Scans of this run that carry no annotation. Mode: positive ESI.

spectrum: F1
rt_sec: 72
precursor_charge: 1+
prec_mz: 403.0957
mz_array: [62.9828, 112.8963, 229.0092, 233.0404, 234.0433, 247.0552, 275.0504]
intensity_array: [4905, 999, 1968, 10000, 316, 331, 464]

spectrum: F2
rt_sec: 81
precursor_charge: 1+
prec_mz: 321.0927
mz_array: [62.9828, 219.0247, 229.0091, 233.0405]
intensity_array: [10000, 670, 1455, 4619]

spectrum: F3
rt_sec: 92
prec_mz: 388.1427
mz_array: [112.0223, 275.9476, 278.9581]
intensity_array: [10000, 1512, 1267]

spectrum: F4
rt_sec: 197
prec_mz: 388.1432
mz_array: [112.0222, 165.9408, 183.9518, 275.9481, 276.9557, 277.9439, 277.9580, 278.9465, 278.9576, 294.9666]
intensity_array: [4009, 386, 478, 10000, 4658, 1203, 393, 1770, 825, 543]

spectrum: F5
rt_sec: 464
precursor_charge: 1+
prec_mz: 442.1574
mz_array: [262.0911, 278.1101, 294.0812, 396.1521, 397.1553, 442.1576]
intensity_array: [316, 335, 409, 3362, 853, 10000]

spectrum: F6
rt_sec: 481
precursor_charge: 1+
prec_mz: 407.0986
mz_array: [295.0712, 303.1052, 304.1085, 320.0663, 361.0929, 362.0963, 407.0985]
intensity_array: [239, 1520, 270, 210, 844, 182, 10000]

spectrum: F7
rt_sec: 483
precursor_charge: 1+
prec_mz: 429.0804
mz_array: [300.0919, 301.0758, 303.1049, 304.0896, 325.0873, 326.0908, 329.1211, 330.1254, 414.1461, 429.0806]
intensity_array: [1301, 820, 626, 1355, 10000, 1906, 4043, 709, 378, 4309]

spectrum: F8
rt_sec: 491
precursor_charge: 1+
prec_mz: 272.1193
mz_array: [226.1346, 272.1190]
intensity_array: [59, 10000]

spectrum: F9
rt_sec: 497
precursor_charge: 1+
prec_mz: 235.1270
mz_array: [111.0145, 112.0222, 144.0687, 161.0714, 162.0746, 166.0508, 203.0283]
intensity_array: [364, 1105, 841, 10000, 932, 320, 305]

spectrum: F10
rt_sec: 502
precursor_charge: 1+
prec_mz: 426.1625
mz_array: [262.0912, 294.0813, 380.1570, 381.1609, 426.1625]
intensity_array: [387, 306, 3447, 1091, 10000]

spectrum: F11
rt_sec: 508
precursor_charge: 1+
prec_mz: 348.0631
mz_array: [59.0615, 187.0332, 237.0488, 238.0567, 239.0600, 348.0631]
intensity_array: [502, 614, 10000, 8623, 1036, 8218]

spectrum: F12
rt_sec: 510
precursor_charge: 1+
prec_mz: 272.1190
mz_array: [272.1190, 272.2950]
intensity_array: [10000, 238]

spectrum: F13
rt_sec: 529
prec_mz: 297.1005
mz_array: [72.9243, 92.0431, 133.0656, 183.8069, 211.0585, 218.8535, 218.8656, 225.0742, 269.7142, 270.1032, 271.0796, 271.1107, 272.1206, 297.1005]
intensity_array: [260, 270, 551, 323, 2306, 258, 289, 1660, 282, 303, 2239, 449, 401, 10000]

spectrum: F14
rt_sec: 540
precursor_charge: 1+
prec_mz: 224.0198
mz_array: [67.0426, 111.0144, 112.0176, 113.0101, 114.0135, 187.0331, 189.0289, 189.0447, 190.0369, 222.0245, 224.0202]
intensity_array: [394, 6250, 2011, 4538, 304, 442, 355, 330, 417, 10000, 3676]

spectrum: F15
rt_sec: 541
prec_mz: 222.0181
mz_array: [67.0426, 111.0143, 112.0175, 113.0100, 187.0330, 188.0411]
intensity_array: [369, 10000, 589, 454, 923, 1009]

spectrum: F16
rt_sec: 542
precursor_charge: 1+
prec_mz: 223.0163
mz_array: [111.0144, 112.0176, 113.0102, 221.0210, 223.0167]
intensity_array: [4048, 511, 526, 10000, 3669]

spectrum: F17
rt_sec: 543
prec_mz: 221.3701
mz_array: [67.0425, 111.0143, 112.0176, 113.0101, 142.9858, 187.0331, 188.0412]
intensity_array: [404, 10000, 496, 360, 325, 915, 1078]

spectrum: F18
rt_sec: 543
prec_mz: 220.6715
mz_array: [111.0143, 112.0176, 187.0331, 188.0413]
intensity_array: [10000, 538, 874, 893]

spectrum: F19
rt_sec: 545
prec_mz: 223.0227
mz_array: [111.0143, 112.0176, 113.0101, 221.0210]
intensity_array: [2468, 404, 349, 10000]

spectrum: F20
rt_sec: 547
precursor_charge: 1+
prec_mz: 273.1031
mz_array: [255.0922, 273.1031]
intensity_array: [72, 10000]

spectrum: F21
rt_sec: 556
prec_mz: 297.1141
mz_array: [57.0710, 193.1231, 211.0587, 225.0743, 271.0797, 297.1143]
intensity_array: [266, 67, 179, 56, 189, 10000]

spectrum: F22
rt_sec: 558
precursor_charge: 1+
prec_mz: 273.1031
mz_array: [245.1079, 273.1029]
intensity_array: [90, 10000]

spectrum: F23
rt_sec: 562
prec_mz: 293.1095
mz_array: [157.0500, 203.0927, 219.0577, 221.1182, 233.0738, 293.1097]
intensity_array: [1437, 69, 308, 319, 198, 10000]

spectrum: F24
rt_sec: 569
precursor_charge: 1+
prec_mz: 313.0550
mz_array: [186.0672, 209.1181, 210.1217, 219.0579, 235.0082, 237.1127, 238.1163, 253.0187, 254.0223, 255.0155, 273.1030, 297.1145, 313.0552]
intensity_array: [137, 416, 93, 344, 77, 226, 72, 1082, 104, 183, 299, 262, 10000]

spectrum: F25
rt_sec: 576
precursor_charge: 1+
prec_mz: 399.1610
mz_array: [270.1029, 271.1067, 279.0944, 399.1614]
intensity_array: [321, 55, 81, 10000]

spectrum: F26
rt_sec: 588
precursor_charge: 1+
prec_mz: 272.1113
mz_array: [105.0706, 112.0221, 133.0652, 161.0964, 162.1042, 238.1228, 245.1074, 270.1028, 272.1104]
intensity_array: [136, 605, 2171, 2233, 436, 282, 100, 259, 10000]

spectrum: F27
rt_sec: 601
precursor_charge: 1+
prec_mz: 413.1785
mz_array: [59.0615, 119.0861, 269.0954, 270.1033, 271.1114, 287.1302, 355.1255, 356.1288, 384.1499, 397.1452]
intensity_array: [5786, 2207, 1808, 2285, 1543, 577, 10000, 2407, 463, 355]

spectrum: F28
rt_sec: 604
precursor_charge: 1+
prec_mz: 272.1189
mz_array: [270.1035, 272.1189]
intensity_array: [106, 10000]

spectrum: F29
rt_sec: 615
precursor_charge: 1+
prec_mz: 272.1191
mz_array: [270.1033, 272.1190]
intensity_array: [370, 10000]

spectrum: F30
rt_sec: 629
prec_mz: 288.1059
mz_array: [138.0377, 143.0610, 144.0687, 145.0718, 149.0966, 166.0326, 270.1034, 271.1099, 272.1147, 288.1088]
intensity_array: [1319, 330, 3855, 404, 373, 1298, 10000, 4472, 961, 528]

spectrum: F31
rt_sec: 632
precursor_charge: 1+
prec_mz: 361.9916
mz_array: [111.0144, 141.9784, 187.0331, 217.9976, 219.0053, 220.0133, 221.0220, 249.9697, 250.9774, 251.9852, 252.9731, 252.9878, 253.0439, 253.9809, 328.0048, 361.9918]
intensity_array: [3313, 771, 1423, 787, 1871, 2217, 575, 1083, 6729, 7168, 405, 668, 346, 353, 482, 10000]

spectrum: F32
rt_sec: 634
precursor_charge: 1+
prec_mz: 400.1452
mz_array: [372.1511, 400.1452]
intensity_array: [195, 10000]

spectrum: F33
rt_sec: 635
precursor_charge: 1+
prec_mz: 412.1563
mz_array: [255.0922, 256.0999, 269.0954, 270.0999, 271.1117, 384.1503, 385.1537, 397.1462, 412.1563]
intensity_array: [1425, 868, 10000, 1953, 977, 6426, 1781, 592, 2583]

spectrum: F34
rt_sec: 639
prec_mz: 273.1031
mz_array: [255.0924, 273.1030]
intensity_array: [121, 10000]

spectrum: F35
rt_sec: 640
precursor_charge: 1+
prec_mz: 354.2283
mz_array: [57.0710, 85.0293, 86.0326, 175.1121, 203.1074, 221.1180, 222.1213, 271.1107, 272.1177, 277.1806, 338.3783]
intensity_array: [343, 10000, 337, 1300, 804, 8291, 1152, 377, 473, 493, 316]

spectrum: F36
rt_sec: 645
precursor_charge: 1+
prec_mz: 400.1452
mz_array: [59.0614, 92.0416, 92.0439, 100.0350, 254.2170, 400.1451]
intensity_array: [89, 52, 70, 52, 51, 10000]

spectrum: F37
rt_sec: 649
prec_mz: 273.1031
mz_array: [255.0925, 273.1029]
intensity_array: [128, 10000]

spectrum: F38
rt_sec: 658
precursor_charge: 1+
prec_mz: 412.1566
mz_array: [255.0923, 256.0992, 273.1029, 384.1502, 385.1535, 412.1564]
intensity_array: [1214, 354, 349, 10000, 2659, 1226]

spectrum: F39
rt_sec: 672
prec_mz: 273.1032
mz_array: [272.1191, 273.0727, 273.1031, 273.1220]
intensity_array: [8403, 75, 10000, 2256]

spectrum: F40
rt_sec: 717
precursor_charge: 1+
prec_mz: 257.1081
mz_array: [256.3005, 257.1079, 257.3039]
intensity_array: [2244, 10000, 601]

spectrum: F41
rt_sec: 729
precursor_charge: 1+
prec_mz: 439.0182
mz_array: [264.0596, 265.0676, 296.0320, 297.0400, 297.0572, 298.0436, 299.0354, 328.0040, 329.0116, 329.9987, 330.0163, 331.0077, 439.0185]
intensity_array: [944, 2496, 2659, 8564, 1284, 1108, 381, 9463, 10000, 485, 1097, 585, 3469]

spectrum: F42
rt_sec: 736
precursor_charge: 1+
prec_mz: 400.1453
mz_array: [59.0614, 112.0222, 372.1486, 400.1449]
intensity_array: [81, 269, 148, 10000]

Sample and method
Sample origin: Homo sapiens
Mass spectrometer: Q Exactive
Run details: time: 1 h; material: cultured cells
Dataset: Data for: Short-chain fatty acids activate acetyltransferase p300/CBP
